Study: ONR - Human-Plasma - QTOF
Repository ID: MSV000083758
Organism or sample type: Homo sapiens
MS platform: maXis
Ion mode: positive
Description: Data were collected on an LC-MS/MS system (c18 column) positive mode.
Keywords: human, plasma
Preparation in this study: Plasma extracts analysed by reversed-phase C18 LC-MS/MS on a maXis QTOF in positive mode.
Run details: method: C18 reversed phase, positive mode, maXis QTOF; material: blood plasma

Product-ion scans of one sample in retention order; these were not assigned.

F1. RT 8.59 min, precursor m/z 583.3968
ProductMz|abundance
221.1138|6
299.1397|12
581.3694|15
583.3912|100

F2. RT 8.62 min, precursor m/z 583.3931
ProductMz|abundance
283.2694|4
583.3928|100

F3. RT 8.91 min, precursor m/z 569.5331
ProductMz|abundance
77.0064|10
95.0845|9
123.0422|16
131.0918|10
181.0846|11
193.0817|9
197.0783|8
209.0820|16
265.1083|8
295.2834|8
311.2990|9
317.2488|12
355.1820|8
535.3306|9
551.5208|12
552.5276|15
566.6183|16
569.5342|100

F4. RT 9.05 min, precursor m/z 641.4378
ProductMz|abundance
283.2648|20
311.2943|12
455.3369|4
638.6027|5
641.4360|100

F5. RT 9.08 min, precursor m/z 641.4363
ProductMz|abundance
82.9453|3
137.0105|4
137.0553|3
184.8850|3
197.0781|4
283.2638|14
311.2991|11
312.2982|2
638.4303|3
638.6064|5
639.4022|3
639.6005|3
641.4364|100

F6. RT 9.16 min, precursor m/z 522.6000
ProductMz|abundance
123.0422|4
207.0998|5
270.3185|5
481.2459|10
522.6000|100

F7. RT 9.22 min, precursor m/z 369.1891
ProductMz|abundance
80.9472|42
123.0441|100
138.9072|36
299.0649|55

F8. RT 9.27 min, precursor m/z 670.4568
ProductMz|abundance
123.0424|5
283.2686|4
311.2979|11
312.3039|7
670.4551|100

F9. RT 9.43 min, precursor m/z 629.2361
ProductMz|abundance
331.1034|100
332.1053|15
343.1030|37

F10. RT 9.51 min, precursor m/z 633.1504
ProductMz|abundance
149.0443|1
223.0654|3
225.0582|4
266.9985|2
283.0484|1
285.0111|2
286.0108|1
287.0036|1
299.0625|4
300.0654|2
301.0592|4
355.0695|5
356.0697|7
357.0686|8
358.0679|3
359.0300|2
361.0266|2
633.1503|100

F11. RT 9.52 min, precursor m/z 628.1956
ProductMz|abundance
223.0637|49
224.0657|11
225.0450|15
266.9991|18
281.0515|17
282.0524|6
285.0097|32
286.0090|11
297.0844|7
299.0620|42
300.0618|11
341.0187|9
355.0702|100
356.0717|40
357.0704|21
359.0304|17
371.1011|19
429.0887|8

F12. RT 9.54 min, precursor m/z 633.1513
ProductMz|abundance
223.0655|8
224.0639|3
225.0491|3
268.9947|2
281.0504|2
282.0505|2
285.0091|4
286.0098|2
287.0074|2
299.0653|2
300.0656|3
301.0629|2
343.0147|3
355.0687|4
356.0700|5
357.0685|13
372.0984|2
633.1511|100

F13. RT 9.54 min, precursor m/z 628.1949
ProductMz|abundance
167.0563|8
223.0633|52
224.0650|11
225.0432|18
266.9993|16
281.0506|19
285.0101|39
299.0610|29
300.0639|9
301.0598|14
341.0174|15
355.0699|100
356.0689|23
357.0678|20
359.0284|17
371.1002|15
372.1011|11
429.0926|9

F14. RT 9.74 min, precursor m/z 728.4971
ProductMz|abundance
184.8854|6
728.4961|100

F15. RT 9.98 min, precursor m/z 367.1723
ProductMz|abundance
80.9498|88
121.0632|66
123.0424|59
123.0788|82
209.0779|100
221.1147|48

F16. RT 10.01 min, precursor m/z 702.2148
ProductMz|abundance
73.0474|9
149.0453|11
223.0639|45
225.0443|19
266.9998|11
281.0508|18
285.0093|24
297.0827|9
299.0622|34
341.0189|17
355.0696|100
356.0713|36
357.0683|23
359.0277|34
371.1054|20
372.1036|12
429.0902|22
430.0894|9

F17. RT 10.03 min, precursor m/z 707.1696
ProductMz|abundance
73.0468|2
223.0632|5
225.0624|2
281.0537|2
287.0088|2
299.0618|3
300.0643|2
301.0613|3
343.0149|2
355.0711|4
356.0712|4
357.0656|7
358.0712|2
359.0314|3
361.0284|3
371.0975|2
431.0909|2
707.1686|100

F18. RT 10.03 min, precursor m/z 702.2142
ProductMz|abundance
223.0638|38
225.0426|19
267.0018|20
281.0531|21
285.0102|37
299.0623|36
300.0630|11
341.0152|23
355.0706|100
356.0724|37
357.0681|16
359.0309|32
360.0298|17
361.0281|11
371.1025|28
429.0870|22
430.0940|11
445.1190|10

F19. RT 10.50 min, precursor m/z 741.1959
ProductMz|abundance
147.0658|18
149.0448|45
167.0556|21
221.0850|23
225.0432|22
239.0953|22
281.0519|63
282.0520|16
299.0618|100
300.0624|31
341.0174|26
344.9763|16
355.0693|22
359.0289|53
360.0296|25
415.0356|33
416.0337|13
429.0892|14

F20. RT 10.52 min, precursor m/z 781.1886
ProductMz|abundance
223.0625|3
281.0518|4
285.0110|3
299.0669|5
300.0628|3
301.0580|5
341.0226|3
355.0690|10
356.0730|12
357.0702|8
358.0692|4
359.0247|5
371.0977|3
373.0990|4
374.0981|2
416.0381|2
432.0895|3
781.1885|100

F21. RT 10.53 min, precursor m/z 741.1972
ProductMz|abundance
147.0650|16
149.0449|34
167.0551|26
221.0836|14
225.0426|23
239.0950|28
281.0523|61
282.0505|14
299.0612|100
300.0606|26
341.0174|22
344.9729|16
355.0691|28
359.0297|53
360.0276|18
361.0239|13
415.0355|30
429.0906|17

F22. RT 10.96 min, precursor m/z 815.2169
ProductMz|abundance
147.0646|13
149.0448|17
167.0546|15
221.0853|30
225.0436|12
239.0943|36
240.0964|8
267.0013|10
281.0526|29
285.0093|22
299.0623|48
300.0640|10
341.0179|17
355.0705|100
356.0739|26
357.0710|17
359.0290|25
415.0355|14

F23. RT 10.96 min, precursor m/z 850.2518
ProductMz|abundance
223.0639|29
225.0440|7
281.0521|13
285.0106|14
299.0638|30
300.0644|11
341.0195|17
355.0705|100
356.0698|30
357.0682|20
359.0302|23
360.0317|9
371.1021|42
372.1027|12
373.0969|13
429.0884|24
431.0885|9
445.1196|12

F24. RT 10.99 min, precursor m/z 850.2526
ProductMz|abundance
149.0448|8
223.0622|20
225.0431|11
267.0036|12
281.0515|17
285.0132|14
297.0832|9
299.0611|31
341.0147|10
355.0702|100
356.0710|38
357.0674|18
359.0291|34
360.0298|9
371.1049|34
373.0947|10
429.0868|30
445.1216|16

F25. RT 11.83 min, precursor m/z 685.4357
ProductMz|abundance
123.0414|1
685.4361|100

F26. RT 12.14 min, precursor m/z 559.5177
ProductMz|abundance
107.9668|3
123.0411|6
177.0889|3
181.0808|4
193.0818|4
195.0975|3
197.0790|4
209.0784|6
223.0961|4
237.1103|5
251.1284|2
253.1398|3
271.1166|3
295.1535|3
337.1647|3
557.3687|3
557.4938|3
559.5160|100

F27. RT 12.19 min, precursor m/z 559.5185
ProductMz|abundance
80.9476|3
107.9663|4
123.0417|6
137.0584|3
163.0000|3
179.0709|3
181.0836|5
209.0791|4
209.1122|2
221.1124|3
227.0884|3
235.1293|2
249.1090|3
283.1140|3
297.1337|3
461.2794|2
557.4903|3
559.5168|100

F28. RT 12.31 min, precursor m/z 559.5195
ProductMz|abundance
123.0419|9
177.0883|8
179.0696|4
181.0835|9
197.0769|10
209.0751|7
223.0927|5
235.1280|4
237.1107|4
251.1262|5
253.1024|5
271.1207|4
283.1127|5
313.1646|4
321.1375|4
557.3689|5
557.4720|5
559.5184|100

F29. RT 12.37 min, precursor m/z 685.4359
ProductMz|abundance
123.0409|23
179.0672|5
181.0850|14
190.9025|6
193.0820|8
195.0988|7
197.0802|6
209.0795|5
237.1115|8
249.1055|6
253.1050|7
293.1352|5
295.1488|7
311.1470|6
329.1558|10
683.4438|15
683.6168|6
685.4354|100

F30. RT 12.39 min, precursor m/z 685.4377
ProductMz|abundance
123.0409|13
137.0577|6
181.0823|8
195.0979|6
197.0745|7
209.0773|8
211.0933|7
239.0901|5
271.1136|7
295.1187|5
309.1297|5
311.1392|6
329.1566|5
381.1850|5
683.3597|5
683.4362|6
683.5210|4
685.4384|100

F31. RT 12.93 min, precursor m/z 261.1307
ProductMz|abundance
147.0857|5
164.1063|6
189.0925|5
220.1690|6
228.8925|4
261.1299|100

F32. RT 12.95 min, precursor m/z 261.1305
ProductMz|abundance
137.0616|3
147.0849|3
189.0890|3
220.1708|2
261.1300|100

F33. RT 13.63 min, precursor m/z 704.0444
ProductMz|abundance
644.0105|100
645.0143|12

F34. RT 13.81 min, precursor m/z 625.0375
ProductMz|abundance
477.9893|4
540.0061|11
622.0290|100
623.0319|18

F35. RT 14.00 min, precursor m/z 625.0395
ProductMz|abundance
477.9894|4
540.0059|11
622.0288|100
623.0318|18

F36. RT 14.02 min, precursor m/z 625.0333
ProductMz|abundance
477.9894|4
540.0066|12
622.0283|100
623.0315|18
